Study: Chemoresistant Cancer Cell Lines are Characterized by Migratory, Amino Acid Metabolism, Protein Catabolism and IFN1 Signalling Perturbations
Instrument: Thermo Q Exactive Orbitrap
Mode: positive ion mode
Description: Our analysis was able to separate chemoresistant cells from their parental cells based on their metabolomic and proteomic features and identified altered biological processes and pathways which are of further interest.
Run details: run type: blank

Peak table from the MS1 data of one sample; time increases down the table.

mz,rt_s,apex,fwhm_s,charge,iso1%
85.064,1103,2.5e5,17,-,-
719.469,1104,7.8e5,48,-,-
122.980,1104,3.4e5,45,-,-
145.030,1105,1.1e6,40,-,-
198.923,1105,7.5e5,65,-,-
146.965,1105,5.9e5,9,-,-
300.204,1105,5.2e5,5,-,-
175.119,1105,4.3e5,6,-,-
360.739,1105,3.4e5,15,-,-
472.322,1106,4.5e5,12,-,-
681.516,1107,1.2e6,163,-,-
144.939,1107,7.6e5,17,-,-
502.712,1107,4.2e5,19,-,-
114.091,1107,3.3e5,9,-,-
162.900,1108,1.3e6,72,-,-
398.770,1108,5.6e5,22,-,-
456.353,1108,2.5e5,4,-,-
300.812,1109,5.9e5,48,-,-
94.932,1110,4.2e5,10,-,-
722.682,1110,4.1e5,22,-,-
106.957,1110,2.3e5,12,-,-
362.812,1111,3.5e5,14,-,-
522.771,1112,6.8e5,46,-,-
878.564,1112,5.4e5,22,-,-
660.682,1112,5.1e5,46,-,-
462.769,1112,4.2e5,17,-,-
131.118,1112,2.4e5,7,-,-
146.971,1113,9.5e5,5,-,-
372.752,1113,9.2e5,31,-,-
678.654,1113,8.8e5,26,-,-
422.814,1113,7.1e5,27,-,-
332.162,1113,4.2e5,19,-,-
100.112,1113,4.0e5,18,-,-
103.950,1113,3.5e5,24,-,-
740.655,1113,1.0e6,38,-,-
377.792,1113,3.6e5,5,-,-
243.981,1114,1.1e6,56,-,-
493.301,1114,8.5e5,36,-,-
840.609,1114,8.3e5,36,-,-
460.771,1114,8.0e5,51,-,-
147.003,1114,6.9e5,12,-,-
217.033,1114,5.4e5,18,-,-
176.849,1114,3.1e5,10,-,-
140.918,1115,6.9e5,38,-,-
240.874,1115,4.7e5,18,-,-
128.071,1115,2.4e5,11,-,-
170.920,1116,6.1e5,28,-,-
876.566,1116,5.7e5,31,-,-
139.018,1116,2.8e5,5,-,-
176.860,1117,5.8e5,11,-,-
940.563,1117,3.9e5,15,-,-
760.636,1117,3.7e5,17,-,-
130.159,1117,3.6e5,7,-,-
637.356,1117,3.3e5,15,-,-
125.954,1117,2.6e5,5,-,-
168.923,1118,1.1e6,25,-,-
642.697,1118,6.1e5,10,-,-
412.192,1118,5.8e5,32,-,-
318.784,1118,4.4e5,20,-,-
362.812,1118,4.1e5,9,-,-
92.058,1118,2.4e5,9,-,-
144.960,1119,1.2e6,11,-,-
452.700,1119,7.4e5,37,-,-
938.567,1119,5.7e5,32,-,-
354.780,1119,4.8e5,38,-,-
100.112,1119,4.1e5,21,-,-
454.697,1119,3.9e5,15,-,-
377.792,1119,3.4e5,6,-,-
622.726,1120,8.8e5,41,-,-
194.877,1120,5.0e5,49,-,-
180.872,1121,1.3e6,40,-,-
778.610,1121,5.7e5,21,-,-
212.842,1121,5.1e5,17,-,-
624.725,1121,4.9e5,20,-,-
978.521,1121,4.6e5,14,-,-
439.791,1121,2.8e5,10,-,-
236.838,1121,2.7e5,6,-,-
146.971,1122,9.2e5,5,-,-
776.611,1122,6.6e5,31,-,-
380.784,1122,5.5e5,15,-,-
578.699,1123,7.5e5,14,-,-
147.026,1123,4.6e5,67,-,-
192.864,1123,4.0e5,28,-,-
217.033,1123,3.6e5,5,-,-
113.071,1123,3.3e5,39,-,-
179.877,1123,3.0e5,14,-,-
504.709,1123,2.3e5,12,-,-
146.963,1123,9.4e5,20,-,-
274.810,1123,3.7e5,30,-,-
103.951,1123,3.6e5,15,-,-
330.123,1123,3.6e5,32,-,-
151.097,1123,2.2e5,6,-,-
576.700,1124,1.1e6,29,-,-
838.612,1124,1.1e6,27,-,-
129.958,1124,2.1e5,8,-,-
421.173,1125,4.5e5,65,-,-
416.742,1126,6.7e5,28,-,-
331.756,1126,4.8e5,22,-,-
280.828,1126,2.9e5,15,-,-
145.008,1127,1.1e6,4,-,-
251.054,1128,1.1e6,51,-,-
153.860,1128,4.5e5,31,-,-
227.187,1128,3.9e5,5,-,-
194.862,1128,2.6e5,10,-,-
147.000,1129,1.0e6,20,-,-
378.215,1129,8.8e5,20,-,-
145.870,1129,4.5e5,14,-,-
940.565,1129,3.7e5,11,-,-
114.092,1130,3.2e5,17,-,-
222.112,1130,2.6e5,7,-,-
472.321,1131,8.3e5,14,-,-
218.866,1131,5.9e5,16,-,-
174.887,1132,2.9e5,14,-,-
176.891,1133,4.7e5,6,-,-
144.103,1133,3.8e5,21,-,-
144.956,1133,5.9e5,14,-,-
116.071,1133,4.8e5,6,-,-
233.891,1133,3.9e5,16,-,-
250.118,1133,3.8e5,17,-,-
131.118,1134,3.8e5,47,-,-
192.864,1134,3.2e5,11,-,-
103.952,1135,3.6e5,7,-,-
514.700,1135,3.2e5,9,-,-
442.785,1136,3.3e5,24,-,-
343.305,1137,3.6e5,9,-,-
624.725,1137,3.0e5,8,-,-
114.092,1138,3.9e5,56,-,-
175.119,1139,3.2e5,17,-,-
89.107,1139,2.8e5,20,-,-
288.007,1140,7.2e5,55,-,-
333.811,1140,3.9e5,7,-,-
122.980,1140,2.9e5,8,-,-
362.812,1140,2.8e5,11,-,-
85.064,1140,2.1e5,11,-,-
146.996,1142,8.9e5,39,-,-
324.866,1142,3.9e5,39,-,-
88.076,1142,3.3e5,36,-,-
456.352,1142,3.0e5,14,-,-
92.058,1142,2.8e5,78,-,-
130.159,1143,2.4e5,11,-,-
104.959,1144,6.3e5,12,-,-
100.112,1144,3.8e5,16,-,-
504.710,1144,3.2e5,9,-,-
145.027,1146,1.0e6,64,-,-
147.003,1146,9.0e5,6,-,-
145.025,1147,8.1e5,14,-,-
209.915,1147,6.1e5,42,-,-
176.867,1147,3.9e5,6,-,-
472.824,1147,3.4e5,5,-,-
133.960,1147,3.4e5,22,-,-
194.894,1147,2.4e5,8,-,-
146.935,1148,4.4e5,56,-,-
400.244,1148,3.7e5,7,-,-
94.933,1149,4.1e5,24,-,-
300.812,1149,4.1e5,16,-,-
146.957,1150,6.9e5,6,-,-
150.112,1150,5.4e5,58,-,-
235.888,1150,5.2e5,26,-,-
232.191,1150,3.2e5,21,-,-
147.000,1151,7.4e5,10,-,-
340.217,1153,6.8e5,148,-,-
274.810,1153,3.1e5,13,-,-
144.937,1154,1.0e6,24,-,-
504.708,1154,3.8e5,6,-,-
192.864,1154,3.2e5,18,-,-
217.107,1154,3.1e5,17,-,-
145.015,1154,2.9e5,9,-,-
144.928,1155,1.1e6,5,-,-
342.265,1155,4.4e5,21,-,-
210.899,1156,1.3e6,58,-,-
89.071,1156,2.6e5,15,-,-
332.122,1156,2.1e5,10,-,-
213.178,1156,2.1e5,9,-,-
502.711,1157,3.5e5,5,-,-
151.097,1158,2.9e5,10,-,-
360.740,1159,4.5e5,7,-,-
214.895,1159,3.6e5,8,-,-
637.357,1159,3.4e5,9,-,-
144.104,1160,4.5e5,7,-,-
94.926,1160,3.2e5,4,-,-
106.957,1160,2.7e5,6,-,-
146.957,1161,4.7e5,9,-,-
147.027,1161,4.5e5,50,-,-
233.891,1161,4.0e5,16,-,-
130.159,1161,3.1e5,10,-,-
147.000,1162,6.2e5,10,-,-
330.124,1162,5.5e5,76,-,-
100.112,1162,3.9e5,14,-,-
217.033,1162,3.5e5,27,-,-
272.233,1162,3.4e5,25,-,-
105.957,1162,2.8e5,13,-,-
383.217,1162,2.7e5,8,-,-
186.124,1162,2.5e5,9,-,-
331.756,1163,6.6e5,22,-,-
144.934,1163,5.2e5,6,-,-
194.877,1163,4.3e5,10,-,-
400.244,1163,3.7e5,25,-,-
218.866,1163,2.8e5,16,-,-
472.377,1164,4.9e5,67,-,-
322.828,1164,3.9e5,66,-,-
